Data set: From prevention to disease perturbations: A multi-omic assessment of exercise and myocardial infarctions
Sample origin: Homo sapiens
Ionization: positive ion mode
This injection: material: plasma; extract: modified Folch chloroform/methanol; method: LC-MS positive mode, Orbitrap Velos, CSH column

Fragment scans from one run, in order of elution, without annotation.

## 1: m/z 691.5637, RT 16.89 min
[
184.0936/100
184.9878/21
672.5822/12
673.5751/5
185.9983/4
]

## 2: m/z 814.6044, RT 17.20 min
[
756.5494/100
629.5319/90
755.4203/75
796.5700/60
184.0308/42
631.4708/32
628.5945/26
782.7094/25
502.3317/22
673.5237/19
627.5773/16
685.7751/14
771.6166/14
778.6254/10
686.9664/9
776.8181/7
603.6402/7
524.4265/6
691.5949/5
674.5181/5
300.3097/5
341.3678/4
703.4472/4
779.6401/4
624.5168/4
503.5016/4
797.4948/4
284.2571/4
661.6350/3
185.1038/3
526.0575/3
578.3096/3
339.1937/3
459.3584/3
702.7788/3
769.6396/3
]

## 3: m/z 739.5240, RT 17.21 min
[
679.5198/100
598.5085/62
680.4794/34
597.5411/14
678.4984/11
681.5182/10
555.5681/6
184.0048/4
]

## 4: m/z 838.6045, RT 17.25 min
[
184.0730/100
146.9821/31
595.4683/25
502.3329/19
719.4698/14
573.4797/12
778.5132/10
597.4713/9
412.9290/8
355.7258/7
589.1598/7
222.2796/7
390.0291/7
518.4456/7
104.9323/7
637.1927/7
483.1423/7
425.7331/6
318.6931/6
208.2284/5
]

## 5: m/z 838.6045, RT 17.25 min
[
780.5599/100
778.5486/80
653.7015/15
502.3254/15
779.5427/14
775.6228/13
803.5950/7
524.2297/6
528.1446/5
802.5116/4
761.5839/4
820.7006/4
476.3729/4
655.5013/4
584.4620/3
184.1494/3
]

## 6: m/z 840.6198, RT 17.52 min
[
184.0733/100
657.4858/18
146.9814/14
502.3280/12
124.9991/4
286.1677/3
]

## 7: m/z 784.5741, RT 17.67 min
[
184.0429/100
184.9995/24
186.1089/10
725.5312/10
]

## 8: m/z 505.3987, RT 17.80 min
[
496.9491/100
487.4586/63
486.5390/27
445.2173/23
488.4069/14
473.4143/13
248.2724/11
446.3534/10
447.2694/10
249.1686/10
463.4992/10
283.1391/10
475.0920/8
470.3524/8
262.2383/8
266.2149/8
393.0914/6
379.2632/5
469.5324/5
329.3380/5
499.7504/5
355.9079/5
223.2200/5
363.0006/4
347.2919/4
342.9488/4
460.3306/4
461.3112/4
351.3971/4
325.0159/4
490.7693/4
411.1921/3
477.5617/3
205.1621/3
221.0666/3
259.2041/3
]

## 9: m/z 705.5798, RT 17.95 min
[
184.0837/100
184.9964/19
686.5443/14
687.5374/4
]

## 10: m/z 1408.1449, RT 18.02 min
[
703.8143/100
704.5781/68
887.6025/60
886.6974/47
705.4180/19
888.5282/16
718.5645/3
686.5940/3
]

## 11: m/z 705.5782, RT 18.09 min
[
184.0361/100
185.0117/20
686.5457/14
687.5318/4
]

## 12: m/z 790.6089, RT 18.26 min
[
184.0329/100
610.6201/31
649.4703/19
262.2391/14
732.6268/11
628.5844/10
524.3085/7
731.5720/6
526.2939/4
612.5970/4
]

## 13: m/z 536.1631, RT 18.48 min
[
281.0511/100
415.0368/43
299.0618/39
149.0448/32
147.0657/21
341.0177/16
326.9659/14
221.0844/12
344.9765/10
223.0637/9
359.0287/7
]

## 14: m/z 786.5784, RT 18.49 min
[
184.0733/100
186.0775/43
185.0768/42
187.0812/9
645.4857/6
]

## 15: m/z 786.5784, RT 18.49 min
[
184.0406/100
185.0048/48
186.0025/45
743.4702/32
645.4811/20
187.0592/10
]

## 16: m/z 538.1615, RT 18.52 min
[
283.0481/100
281.0511/97
417.0348/65
149.0448/59
282.0515/45
301.0591/40
147.0656/39
299.0617/38
328.9635/23
343.0156/20
300.0616/18
221.0841/16
151.0414/16
346.9738/15
416.0363/12
223.0661/11
150.0438/10
326.9651/10
341.0174/9
149.0621/9
415.0355/9
344.9757/8
361.0250/8
327.9658/6
342.0185/6
225.0593/6
345.9754/5
148.0642/5
222.0846/4
239.0940/4
359.0287/4
167.0557/4
]

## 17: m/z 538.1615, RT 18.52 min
[
521.0890/100
505.0574/50
283.0421/15
520.3212/13
281.0074/12
282.0132/6
504.1281/5
]

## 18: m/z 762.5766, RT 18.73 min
[
184.0732/100
185.0768/40
186.0775/39
187.0812/8
124.9996/4
]

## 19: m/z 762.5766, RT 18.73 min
[
184.0829/100
185.0331/45
186.0349/41
187.0419/7
]

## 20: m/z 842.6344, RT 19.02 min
[
184.0732/100
659.5009/92
146.9817/37
637.5204/21
783.4937/16
513.2393/4
]

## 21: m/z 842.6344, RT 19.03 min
[
783.4583/100
784.5759/55
659.5377/14
]

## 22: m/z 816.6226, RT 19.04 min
[
184.0382/100
758.6306/27
675.4452/19
550.3748/19
757.5876/7
773.5994/5
756.5903/4
799.6672/3
]

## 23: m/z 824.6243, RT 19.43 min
[
184.0733/100
185.0770/18
198.0890/16
186.0769/5
765.4719/4
]

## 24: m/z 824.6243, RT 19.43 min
[
766.6902/100
765.5491/87
184.0285/17
764.4705/8
641.3828/6
683.6679/4
625.6567/3
544.3680/3
]

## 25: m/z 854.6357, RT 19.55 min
[
796.5593/100
671.4217/23
795.4686/15
649.3394/13
794.6024/8
655.5421/8
837.6116/8
528.2643/7
836.5579/6
769.6225/6
502.3828/3
]

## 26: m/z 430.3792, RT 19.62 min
[
165.0818/100
205.1200/62
164.0807/61
387.3462/14
166.0888/12
401.3432/9
411.3750/8
163.1342/8
412.3744/7
219.1125/7
136.0851/6
191.1546/5
402.4087/5
177.1067/4
175.1039/3
]

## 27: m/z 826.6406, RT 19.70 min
[
184.0448/100
767.4199/100
768.7047/99
643.5778/17
464.4022/16
790.6343/13
538.4039/10
462.3640/9
808.8277/8
792.8502/8
613.8176/7
570.6123/6
627.6744/5
764.6647/5
184.9652/5
791.6483/5
728.7348/5
186.1148/5
685.4471/4
243.9808/4
749.8870/4
797.7502/4
457.3345/4
765.7075/4
478.4613/4
526.4044/4
648.5422/4
405.1649/4
590.6710/4
649.4240/3
702.4521/3
585.5176/3
529.2192/3
368.1181/3
807.7972/3
770.6197/3
]

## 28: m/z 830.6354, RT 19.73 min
[
184.0728/100
647.4355/83
647.5692/36
146.9816/32
445.2657/16
753.1726/7
464.5055/7
350.2900/6
607.4642/6
664.5311/6
299.3363/6
295.9261/6
209.9401/6
331.6933/6
253.8024/5
111.1007/5
409.3869/5
433.1549/5
]

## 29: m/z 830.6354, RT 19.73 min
[
771.5295/100
772.5773/72
647.4587/43
504.3340/12
770.6274/9
794.6743/4
707.5837/3
]

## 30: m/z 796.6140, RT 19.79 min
[
184.1011/100
184.9944/17
736.5118/14
737.4765/5
612.5387/4
185.9988/3
]
